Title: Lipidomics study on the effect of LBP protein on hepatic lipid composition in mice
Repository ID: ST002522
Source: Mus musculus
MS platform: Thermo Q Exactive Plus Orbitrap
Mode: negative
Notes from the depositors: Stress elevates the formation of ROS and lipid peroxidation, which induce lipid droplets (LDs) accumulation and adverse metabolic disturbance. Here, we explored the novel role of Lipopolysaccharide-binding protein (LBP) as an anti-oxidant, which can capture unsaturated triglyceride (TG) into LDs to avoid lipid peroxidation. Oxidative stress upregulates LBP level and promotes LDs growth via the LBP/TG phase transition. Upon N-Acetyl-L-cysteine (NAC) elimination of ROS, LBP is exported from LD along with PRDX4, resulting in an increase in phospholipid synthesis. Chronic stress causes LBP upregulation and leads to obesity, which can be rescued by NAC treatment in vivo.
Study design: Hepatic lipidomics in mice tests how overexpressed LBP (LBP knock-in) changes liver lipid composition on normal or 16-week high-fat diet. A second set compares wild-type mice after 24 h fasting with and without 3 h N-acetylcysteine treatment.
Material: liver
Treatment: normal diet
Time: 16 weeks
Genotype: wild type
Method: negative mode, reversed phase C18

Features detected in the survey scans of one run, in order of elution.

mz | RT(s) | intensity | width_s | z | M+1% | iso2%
735.4501 | 513 | 4.5e4 | 6 | - | - | -
469.9102 | 513 | 4.3e4 | 8 | - | - | -
236.0132 | 513 | 4.3e4 | 39 | - | - | -
257.1010 | 513 | 4.2e4 | 9 | - | - | -
785.5120 | 513 | 4.1e4 | 10 | - | - | -
314.9303 | 513 | 4.1e4 | 13 | - | - | -
392.8927 | 513 | 4.1e4 | 8 | - | - | -
566.8999 | 513 | 3.6e4 | 7 | - | - | -
838.5561 | 514 | 2.1e5 | 8 | 1 | 53 | -
897.5450 | 514 | 2.0e5 | 7 | 1 | 63 | -
872.4616 | 514 | 1.3e5 | 7 | - | - | -
940.4491 | 514 | 6.4e4 | 5 | - | - | -
386.8566 | 514 | 5.4e4 | 33 | - | - | -
946.5598 | 514 | 3.9e4 | 7 | - | - | -
447.9060 | 514 | 3.5e4 | 7 | - | - | -
238.9298 | 516 | 1.3e5 | 32 | - | - | -
747.4908 | 516 | 7.0e4 | 7 | - | - | -
578.8659 | 516 | 6.8e4 | 33 | - | - | -
556.8774 | 516 | 5.8e4 | 24 | - | - | -
262.8779 | 516 | 5.8e4 | 22 | - | - | -
215.0638 | 516 | 5.4e4 | 8 | - | - | -
634.8209 | 516 | 4.8e4 | 21 | - | - | -
238.8683 | 516 | 4.8e4 | 7 | - | - | -
312.8731 | 516 | 4.6e4 | 10 | - | - | -
488.8904 | 516 | 4.3e4 | 18 | - | - | -
438.8709 | 516 | 3.6e4 | 11 | - | - | -
1004.5035 | 517 | 1.4e5 | 5 | - | - | -
1072.4884 | 517 | 7.2e4 | 5 | - | - | -
656.8815 | 517 | 6.8e4 | 32 | - | - | -
503.8783 | 517 | 5.2e4 | 12 | - | - | -
492.8949 | 517 | 5.2e4 | 11 | - | - | -
472.8309 | 517 | 4.6e4 | 12 | - | - | -
734.8248 | 517 | 4.3e4 | 10 | - | - | -
299.2207 | 517 | 4.2e4 | 22 | - | - | -
249.9621 | 517 | 3.9e4 | 19 | - | - | -
856.5273 | 519 | 2.2e5 | 5 | - | - | -
248.8979 | 519 | 9.9e4 | 43 | - | - | -
214.9520 | 519 | 5.6e4 | 32 | - | - | -
400.8449 | 519 | 4.9e4 | 33 | - | - | -
379.9187 | 519 | 4.2e4 | 39 | - | - | -
472.3327 | 519 | 3.9e4 | 14 | - | - | -
796.5086 | 520 | 2.2e5 | 10 | 1 | 30 | -
1190.4894 | 520 | 1.7e5 | 8 | - | - | -
1116.4864 | 521 | 2.4e5 | 8 | 1 | 71 | -
964.5355 | 521 | 2.1e5 | 8 | 1 | 75 | -
215.0197 | 521 | 1.5e5 | 55 | - | - | -
1070.4907 | 521 | 1.3e5 | 7 | - | - | -
272.2293 | 521 | 8.6e4 | 67 | - | - | -
275.1478 | 521 | 5.1e4 | 40 | - | - | -
212.6451 | 523 | 2.5e5 | 7 | 2 | 27 | -
1724.0969 | 523 | 2.2e5 | 6 | - | - | -
970.5010 | 523 | 1.8e5 | 7 | - | - | -
221.0227 | 523 | 1.7e5 | 15 | - | - | -
377.2702 | 523 | 1.6e5 | 22 | - | - | -
932.4619 | 523 | 1.5e5 | 8 | 1 | 69 | -
1132.4589 | 523 | 1.5e5 | 8 | - | - | -
212.8956 | 523 | 1.4e5 | 7 | - | - | -
894.5821 | 523 | 1.3e5 | 6 | - | - | -
361.1607 | 523 | 1.2e5 | 8 | - | - | -
492.3583 | 523 | 8.6e4 | 21 | - | - | -
297.2047 | 523 | 8.5e4 | 6 | - | - | -
294.1769 | 523 | 8.3e4 | 11 | - | - | -
257.1375 | 523 | 8.1e4 | 21 | - | - | -
255.1217 | 523 | 7.3e4 | 11 | - | - | -
1003.5129 | 524 | 1.5e5 | 8 | - | - | -
791.5362 | 524 | 1.5e5 | 6 | - | - | -
1726.1035 | 524 | 1.3e5 | 6 | - | - | -
207.0643 | 524 | 1.2e5 | 8 | - | - | -
204.0283 | 524 | 1.1e5 | 44 | - | - | -
1134.4642 | 524 | 1.1e5 | 10 | - | - | -
298.9998 | 524 | 9.6e4 | 11 | - | - | -
236.1034 | 524 | 8.7e4 | 19 | - | - | -
346.0156 | 524 | 8.3e4 | 15 | - | - | -
241.1061 | 524 | 8.0e4 | 40 | - | - | -
658.3959 | 524 | 6.5e4 | 23 | - | - | -
230.9538 | 525 | 2.6e5 | 29 | - | - | -
210.9477 | 525 | 2.4e5 | 25 | - | - | -
239.9010 | 525 | 1.6e5 | 67 | - | - | -
700.4779 | 525 | 1.5e5 | 22 | - | - | -
500.3641 | 525 | 1.4e5 | 53 | - | - | -
493.2386 | 525 | 1.1e5 | 15 | - | - | -
335.8886 | 525 | 1.1e5 | 37 | - | - | -
229.8722 | 525 | 1.1e5 | 23 | - | - | -
927.5168 | 525 | 1.0e5 | 8 | - | - | -
1112.4754 | 525 | 9.0e4 | 8 | - | - | -
344.1330 | 525 | 9.0e4 | 19 | - | - | -
1037.4883 | 525 | 8.9e4 | 10 | - | - | -
225.9581 | 525 | 6.9e4 | 22 | - | - | -
1071.4998 | 525 | 6.5e4 | 10 | - | - | -
1000.4465 | 525 | 6.4e4 | 14 | - | - | -
403.2616 | 525 | 5.8e4 | 22 | - | - | -
217.1059 | 527 | 5.4e4 | 55 | - | - | -
254.9149 | 528 | 1.5e5 | 12 | - | - | -
309.2049 | 528 | 1.3e5 | 120 | - | - | -
868.5444 | 528 | 1.2e5 | 10 | - | - | -
524.8455 | 528 | 9.1e4 | 11 | - | - | -
271.1895 | 528 | 6.5e4 | 12 | - | - | -
269.0859 | 528 | 5.5e4 | 10 | - | - | -
592.8333 | 528 | 4.3e4 | 10 | - | - | -
1080.5322 | 530 | 2.0e5 | 7 | - | - | -
866.5421 | 530 | 1.6e5 | 7 | - | - | -
215.0201 | 530 | 1.6e5 | 12 | - | - | -
1148.5190 | 530 | 1.2e5 | 5 | - | - | -
443.2984 | 530 | 9.8e4 | 36 | - | - | -
242.1742 | 530 | 8.4e4 | 39 | - | - | -
225.1112 | 530 | 7.6e4 | 11 | - | - | -
316.8850 | 530 | 6.3e4 | 10 | - | - | -
576.8603 | 530 | 5.4e4 | 10 | - | - | -
356.9187 | 530 | 5.2e4 | 11 | - | - | -
805.5197 | 531 | 2.2e5 | 7 | 1 | 56 | -
1013.4952 | 531 | 2.0e5 | 5 | - | - | -
945.5065 | 531 | 1.8e5 | 7 | 1 | 71 | -
829.4681 | 531 | 1.4e5 | 7 | - | - | -
961.4786 | 531 | 1.3e5 | 5 | - | - | -
687.5404 | 531 | 1.2e5 | 7 | - | - | -
1087.4963 | 531 | 1.2e5 | 8 | - | - | -
799.5236 | 531 | 1.1e5 | 5 | - | - | -
873.5055 | 531 | 1.1e5 | 7 | - | - | -
764.5510 | 531 | 1.0e5 | 5 | - | - | -
322.9019 | 531 | 1.0e5 | 11 | - | - | -
1029.4667 | 531 | 9.8e4 | 7 | - | - | -
288.9343 | 531 | 9.5e4 | 14 | - | - | -
941.4919 | 531 | 9.0e4 | 5 | - | - | -
929.5321 | 531 | 9.0e4 | 5 | - | - | -
285.9064 | 531 | 7.4e4 | 10 | - | - | -
289.8833 | 531 | 6.9e4 | 11 | - | - | -
281.1738 | 531 | 6.9e4 | 25 | - | - | -
223.0957 | 531 | 4.7e4 | 11 | - | - | -
225.8954 | 531 | 4.2e4 | 10 | - | - | -
308.9137 | 531 | 4.0e4 | 11 | - | - | -
699.4739 | 532 | 2.1e5 | 41 | - | - | -
745.4792 | 532 | 2.0e5 | 15 | 1 | 61 | -
215.0306 | 532 | 1.5e5 | 12 | - | - | -
333.1330 | 532 | 1.3e5 | 16 | - | - | -
388.8713 | 532 | 9.8e4 | 12 | - | - | -
384.8588 | 532 | 7.5e4 | 11 | - | - | -
214.9510 | 532 | 6.7e4 | 12 | - | - | -
271.1169 | 532 | 6.2e4 | 11 | - | - | -
208.0632 | 532 | 5.6e4 | 8 | - | - | -
513.3401 | 532 | 5.6e4 | 8 | - | - | -
213.0132 | 532 | 5.6e4 | 12 | - | - | -
205.0236 | 532 | 5.2e4 | 40 | - | - | -
211.0957 | 532 | 5.1e4 | 12 | - | - | -
460.3272 | 532 | 5.0e4 | 10 | - | - | -
253.1061 | 532 | 4.5e4 | 11 | - | - | -
231.1222 | 532 | 4.2e4 | 8 | - | - | -
892.4826 | 534 | 2.1e5 | 8 | 1 | 76 | 37
1054.4526 | 534 | 1.7e5 | 8 | 1 | 66 | -
505.3290 | 534 | 1.7e5 | 22 | 1 | 37 | -
379.2658 | 534 | 1.4e5 | 22 | 1 | 32 | -
1002.4362 | 534 | 1.3e5 | 7 | - | - | -
266.1494 | 534 | 1.3e5 | 10 | - | - | -
954.4755 | 534 | 1.2e5 | 7 | - | - | -
934.4483 | 534 | 1.2e5 | 7 | 1 | 84 | -
914.4639 | 534 | 9.8e4 | 7 | 1 | 79 | -
1070.4231 | 534 | 8.8e4 | 5 | - | - | -
436.8748 | 534 | 8.6e4 | 10 | - | - | -
1047.4328 | 534 | 7.4e4 | 7 | - | - | -
228.7966 | 534 | 6.5e4 | 10 | - | - | -
283.1530 | 534 | 6.4e4 | 12 | - | - | -
504.8618 | 534 | 5.9e4 | 11 | - | - | -
510.8780 | 534 | 5.8e4 | 10 | - | - | -
208.8823 | 534 | 5.0e4 | 7 | - | - | -
249.1474 | 534 | 4.8e4 | 11 | - | - | -
279.8545 | 534 | 4.7e4 | 10 | - | - | -
299.1840 | 534 | 4.5e4 | 7 | - | - | -
269.1376 | 534 | 3.5e4 | 10 | - | - | -
986.4653 | 535 | 2.2e5 | 10 | 1 | 70 | 32
873.5450 | 535 | 2.2e5 | 5 | 1 | 72 | -
1060.4676 | 535 | 2.2e5 | 7 | 1 | 79 | 31
918.4763 | 535 | 2.0e5 | 8 | 1 | 66 | -
520.9062 | 535 | 1.9e5 | 12 | - | - | -
530.8625 | 535 | 1.3e5 | 11 | - | - | -
1128.4542 | 535 | 1.2e5 | 5 | 1 | 55 | -
247.8079 | 535 | 1.2e5 | 12 | - | - | -
582.8772 | 535 | 1.2e5 | 11 | - | - | -
588.8942 | 535 | 1.1e5 | 11 | - | - | -
976.4537 | 535 | 1.1e5 | 7 | - | - | -
208.6312 | 535 | 9.9e4 | 8 | - | - | -
940.4662 | 535 | 9.6e4 | 5 | - | - | -
440.8855 | 535 | 9.4e4 | 12 | - | - | -
306.9169 | 535 | 9.3e4 | 11 | - | - | -
1196.4408 | 535 | 9.0e4 | 5 | - | - | -
374.9039 | 535 | 9.0e4 | 7 | - | - | -
982.4511 | 535 | 8.9e4 | 7 | 1 | 65 | -
1138.4110 | 535 | 8.8e4 | 5 | - | - | -
1122.4380 | 535 | 8.8e4 | 8 | 1 | 90 | -
442.8909 | 535 | 8.3e4 | 10 | - | - | -
1190.4226 | 535 | 7.5e4 | 7 | - | - | -
372.8988 | 535 | 7.4e4 | 11 | - | - | -
685.4772 | 535 | 7.0e4 | 5 | - | - | -
218.9803 | 535 | 6.3e4 | 12 | - | - | -
468.8936 | 535 | 5.7e4 | 10 | - | - | -
390.8892 | 535 | 5.6e4 | 5 | - | - | -
267.0715 | 535 | 5.5e4 | 7 | - | - | -
332.9195 | 535 | 5.4e4 | 10 | - | - | -
400.9065 | 535 | 5.2e4 | 10 | - | - | -
300.8998 | 535 | 5.1e4 | 11 | - | - | -
219.8434 | 535 | 4.7e4 | 11 | - | - | -
443.8628 | 535 | 4.6e4 | 10 | - | - | -
262.8781 | 535 | 4.6e4 | 8 | - | - | -
214.0126 | 535 | 4.6e4 | 10 | - | - | -
297.2050 | 535 | 4.5e4 | 10 | - | - | -
712.4882 | 536 | 1.9e5 | 7 | - | - | -
211.8807 | 536 | 1.1e5 | 8 | - | - | -
598.8503 | 536 | 1.1e5 | 11 | - | - | -
435.8911 | 536 | 9.4e4 | 11 | - | - | -
238.9297 | 536 | 7.5e4 | 11 | - | - | -
368.8872 | 536 | 7.2e4 | 10 | - | - | -
723.4931 | 536 | 6.9e4 | 5 | - | - | -
371.8985 | 536 | 6.6e4 | 10 | - | - | -
650.8644 | 536 | 6.0e4 | 8 | - | - | -
209.1163 | 536 | 3.7e4 | 10 | - | - | -
211.1322 | 538 | 1.1e5 | 7 | - | - | -
527.3917 | 538 | 6.5e4 | 12 | - | - | -
486.3488 | 538 | 5.4e4 | 11 | - | - | -
257.1011 | 538 | 5.3e4 | 12 | - | - | -
1736.0961 | 542 | 2.1e5 | 8 | - | - | -
255.1582 | 542 | 2.0e5 | 10 | - | - | -
283.2623 | 543 | 1.9e5 | 13 | - | - | -
243.1581 | 543 | 1.7e5 | 14 | - | - | -
343.2462 | 543 | 1.4e5 | 19 | - | - | -
943.5030 | 545 | 2.4e5 | 10 | - | - | -
844.5311 | 548 | 1.3e5 | 6 | - | - | -
248.9587 | 549 | 2.5e5 | 6 | - | - | -
211.0954 | 549 | 1.1e5 | 7 | - | - | -
699.4933 | 550 | 1.4e5 | 5 | - | - | -
1068.4867 | 552 | 1.7e5 | 10 | - | - | -
257.1375 | 552 | 9.0e4 | 5 | - | - | -
1619.0971 | 553 | 2.1e5 | 5 | - | - | -
928.5011 | 553 | 1.8e5 | 11 | - | - | -
1696.0827 | 554 | 2.4e5 | 6 | 1 | 71 | -
884.4597 | 554 | 2.1e5 | 7 | - | - | -
1568.0786 | 554 | 2.0e5 | 8 | - | - | -
846.5806 | 554 | 1.9e5 | 6 | - | - | -
202.6313 | 554 | 1.3e5 | 14 | - | - | -
211.1320 | 554 | 1.0e5 | 73 | - | - | -
837.5415 | 556 | 2.1e5 | 11 | - | - | -
886.5086 | 556 | 1.9e5 | 6 | - | - | -
500.3641 | 556 | 1.8e5 | 12 | - | - | -
922.5055 | 556 | 1.5e5 | 8 | - | - | -
215.0904 | 556 | 1.2e5 | 12 | - | - | -
217.6363 | 556 | 1.1e5 | 7 | - | - | -
204.0282 | 556 | 9.7e4 | 35 | - | - | -
1016.4726 | 557 | 2.2e5 | 8 | 1 | 66 | -
230.0189 | 557 | 2.0e5 | 126 | - | - | -
814.5335 | 557 | 1.9e5 | 10 | - | - | -
287.2206 | 557 | 1.7e5 | 11 | - | - | -
984.5209 | 557 | 1.4e5 | 7 | - | - | -
227.0906 | 557 | 1.1e5 | 17 | - | - | -
865.5740 | 559 | 1.6e5 | 6 | - | - | -
1074.5037 | 559 | 1.5e5 | 12 | - | - | -
207.1428 | 560 | 2.0e5 | 7 | - | - | -
1026.5164 | 560 | 1.7e5 | 6 | - | - | -
974.5005 | 560 | 1.7e5 | 6 | - | - | -
1100.5200 | 560 | 1.5e5 | 6 | - | - | -
1042.4871 | 560 | 1.5e5 | 6 | - | - | -
845.5584 | 560 | 1.1e5 | 6 | - | - | -
204.9549 | 560 | 8.2e4 | 50 | - | - | -
243.1218 | 560 | 7.4e4 | 51 | - | - | -
1522.0747 | 561 | 2.2e5 | 4 | - | - | -
852.4839 | 561 | 1.5e5 | 6 | - | - | -
1590.0589 | 561 | 1.4e5 | 11 | 1 | 101 | -
219.0854 | 561 | 8.8e4 | 29 | - | - | -
294.1771 | 561 | 8.6e4 | 19 | - | - | -
836.4701 | 563 | 2.0e5 | 6 | - | - | -
858.4525 | 563 | 1.9e5 | 4 | - | - | -
1004.4349 | 563 | 1.8e5 | 6 | - | - | -
891.4647 | 563 | 1.4e5 | 10 | - | - | -
215.0305 | 563 | 1.1e5 | 44 | - | - | -
492.3583 | 563 | 9.5e4 | 7 | - | - | -
269.1740 | 563 | 9.0e4 | 21 | - | - | -
775.5361 | 563 | 9.0e4 | 10 | - | - | -
241.0235 | 563 | 8.5e4 | 50 | - | - | -
460.3272 | 563 | 6.5e4 | 24 | - | - | -
390.9039 | 563 | 6.4e4 | 18 | - | - | -
1010.4523 | 564 | 2.5e5 | 6 | - | - | -
823.4793 | 564 | 2.5e5 | 8 | 1 | 81 | -
864.4480 | 564 | 2.1e5 | 7 | - | - | -
953.5333 | 564 | 1.2e5 | 24 | - | - | -
215.9857 | 564 | 8.0e4 | 15 | - | - | -
289.1272 | 564 | 6.7e4 | 48 | - | - | -
272.2293 | 564 | 6.6e4 | 24 | - | - | -
958.4464 | 565 | 1.2e5 | 8 | - | - | -
298.9999 | 565 | 7.1e4 | 7 | - | - | -
1036.4668 | 567 | 2.5e5 | 7 | 1 | 85 | -
884.4706 | 567 | 1.7e5 | 6 | - | - | -
1030.4505 | 567 | 1.6e5 | 5 | 1 | 61 | -
946.4875 | 567 | 1.1e5 | 18 | - | - | -
1098.4358 | 567 | 9.4e4 | 6 | - | - | -
217.1061 | 567 | 7.9e4 | 10 | - | - | -
271.0054 | 567 | 5.0e4 | 43 | - | - | -
978.4359 | 568 | 2.3e5 | 7 | 1 | 53 | -
849.4913 | 568 | 2.1e5 | 7 | - | - | -
848.4802 | 568 | 1.8e5 | 8 | - | - | -
862.4854 | 568 | 1.8e5 | 6 | - | - | -
916.4674 | 568 | 1.7e5 | 6 | - | - | -
1104.4544 | 568 | 1.1e5 | 8 | - | - | -
984.4556 | 568 | 1.0e5 | 5 | - | - | -
848.5386 | 568 | 9.0e4 | 15 | - | - | -
746.4821 | 568 | 7.2e4 | 11 | - | - | -
974.4362 | 568 | 5.9e4 | 6 | - | - | -
204.9385 | 568 | 5.5e4 | 24 | - | - | -
225.0749 | 568 | 4.0e4 | 32 | - | - | -
988.5456 | 570 | 2.4e5 | 7 | 1 | 50 | -
221.8900 | 570 | 2.1e5 | 7 | - | - | -
1159.5068 | 570 | 1.4e5 | 6 | - | - | -
222.1411 | 570 | 1.2e5 | 6 | - | - | -
761.5772 | 570 | 9.6e4 | 6 | - | - | -
221.8965 | 570 | 9.5e4 | 7 | - | - | -
232.9297 | 570 | 8.5e4 | 17 | - | - | -
239.1269 | 570 | 7.5e4 | 50 | - | - | -
262.8779 | 570 | 7.0e4 | 7 | - | - | -
213.0132 | 570 | 6.3e4 | 14 | - | - | -
222.1472 | 570 | 5.3e4 | 7 | - | - | -
493.2388 | 571 | 1.3e5 | 17 | - | - | -
377.0830 | 571 | 1.1e5 | 29 | - | - | -
1085.5050 | 571 | 9.9e4 | 6 | - | - | -
849.5430 | 571 | 8.9e4 | 8 | - | - | -
239.0905 | 571 | 7.6e4 | 48 | - | - | -
213.1479 | 571 | 6.1e4 | 15 | - | - | -
346.0155 | 571 | 4.8e4 | 39 | - | - | -
818.5431 | 572 | 2.4e5 | 10 | - | - | -
226.7992 | 572 | 2.3e5 | 21 | - | - | -
491.3560 | 572 | 2.2e5 | 80 | 1 | 32 | -
974.5014 | 572 | 1.5e5 | 6 | - | - | -
880.5884 | 572 | 1.5e5 | 8 | - | - | -
820.5425 | 572 | 1.2e5 | 7 | - | - | -
236.1034 | 572 | 1.1e5 | 21 | - | - | -
954.5182 | 572 | 9.7e4 | 7 | - | - | -
341.1066 | 572 | 8.8e4 | 25 | - | - | -
700.4776 | 572 | 8.2e4 | 42 | - | - | -
221.1528 | 572 | 7.6e4 | 17 | - | - | -
299.2205 | 572 | 4.4e4 | 43 | - | - | -
217.9964 | 572 | 3.6e4 | 12 | - | - | -
958.5277 | 574 | 1.9e5 | 7 | - | - | -
810.5628 | 574 | 1.4e5 | 7 | - | - | -
1026.5170 | 574 | 1.3e5 | 6 | - | - | -
880.5313 | 574 | 9.3e4 | 14 | - | - | -
316.0341 | 574 | 7.4e4 | 21 | - | - | -
297.2048 | 574 | 6.9e4 | 18 | - | - | -
275.1481 | 574 | 5.5e4 | 19 | - | - | -
257.2102 | 574 | 5.4e4 | 39 | - | - | -
273.1325 | 574 | 5.0e4 | 28 | - | - | -
264.0284 | 574 | 4.9e4 | 11 | - | - | -
325.2360 | 574 | 3.7e4 | 11 | - | - | -
912.4484 | 575 | 2.6e5 | 10 | - | - | -
986.4519 | 575 | 2.4e5 | 7 | - | - | -
928.4209 | 575 | 2.1e5 | 6 | - | - | -
840.4493 | 575 | 2.0e5 | 6 | - | - | -
860.4329 | 575 | 1.8e5 | 6 | - | - | -
980.4348 | 575 | 1.7e5 | 6 | - | - | -
882.4831 | 575 | 1.6e5 | 6 | - | - | -
1054.4408 | 575 | 1.3e5 | 7 | - | - | -
834.4531 | 575 | 1.2e5 | 6 | - | - | -
908.4363 | 575 | 1.2e5 | 6 | - | - | -
859.5444 | 575 | 1.1e5 | 6 | - | - | -
812.4704 | 575 | 1.1e5 | 7 | 1 | 63 | -
1048.4227 | 575 | 9.7e4 | 6 | - | - | -
339.2514 | 575 | 7.9e4 | 24 | - | - | -
289.8834 | 575 | 5.3e4 | 12 | - | - | -
266.0188 | 575 | 4.7e4 | 8 | - | - | -
967.5490 | 576 | 1.4e5 | 7 | 1 | 53 | -
896.4782 | 576 | 1.4e5 | 11 | - | - | -
926.5281 | 576 | 8.1e4 | 6 | - | - | -
868.4679 | 576 | 5.1e4 | 8 | - | - | -
908.5577 | 578 | 1.9e5 | 7 | 1 | 53 | -
210.9477 | 578 | 1.9e5 | 40 | - | - | -
990.5606 | 578 | 1.6e5 | 11 | 1 | 58 | -
844.5061 | 578 | 1.2e5 | 6 | - | - | -
243.1945 | 578 | 6.7e4 | 46 | - | - | -
240.8688 | 578 | 5.6e4 | 36 | - | - | -
228.1584 | 578 | 4.7e4 | 29 | - | - | -
870.4764 | 579 | 1.7e5 | 7 | 1 | 71 | -
745.4794 | 579 | 1.2e5 | 46 | - | - | -
1494.8214 | 579 | 9.2e4 | 6 | - | - | -
934.4487 | 579 | 9.0e4 | 8 | - | - | -
879.5072 | 579 | 7.0e4 | 11 | - | - | -
774.5294 | 579 | 6.8e4 | 8 | - | - | -
404.8793 | 579 | 6.1e4 | 33 | - | - | -
238.9167 | 579 | 3.8e4 | 17 | - | - | -
1012.4678 | 581 | 2.2e5 | 8 | 1 | 52 | -
798.4737 | 581 | 2.2e5 | 11 | 1 | 78 | 54
938.4636 | 581 | 1.8e5 | 8 | 1 | 56 | -
866.4591 | 581 | 1.6e5 | 11 | - | - | -
1006.4516 | 581 | 1.6e5 | 4 | - | - | -
304.9122 | 581 | 1.6e5 | 35 | - | - | -
886.4490 | 581 | 1.4e5 | 7 | 1 | 60 | -
954.4372 | 581 | 1.3e5 | 6 | - | - | -
333.1330 | 581 | 1.2e5 | 48 | - | - | -
840.5116 | 581 | 1.2e5 | 6 | - | - | -
825.4939 | 581 | 1.2e5 | 6 | - | - | -
1080.4546 | 581 | 1.1e5 | 7 | - | - | -
860.4703 | 581 | 1.1e5 | 6 | - | - | -
824.4803 | 581 | 9.6e4 | 6 | - | - | -
1022.4240 | 581 | 9.1e4 | 7 | 1 | 63 | -
1074.4383 | 581 | 8.8e4 | 7 | - | - | -
892.4683 | 581 | 8.8e4 | 6 | - | - | -
866.5877 | 581 | 8.1e4 | 6 | - | - | -
262.8779 | 581 | 6.3e4 | 28 | - | - | -
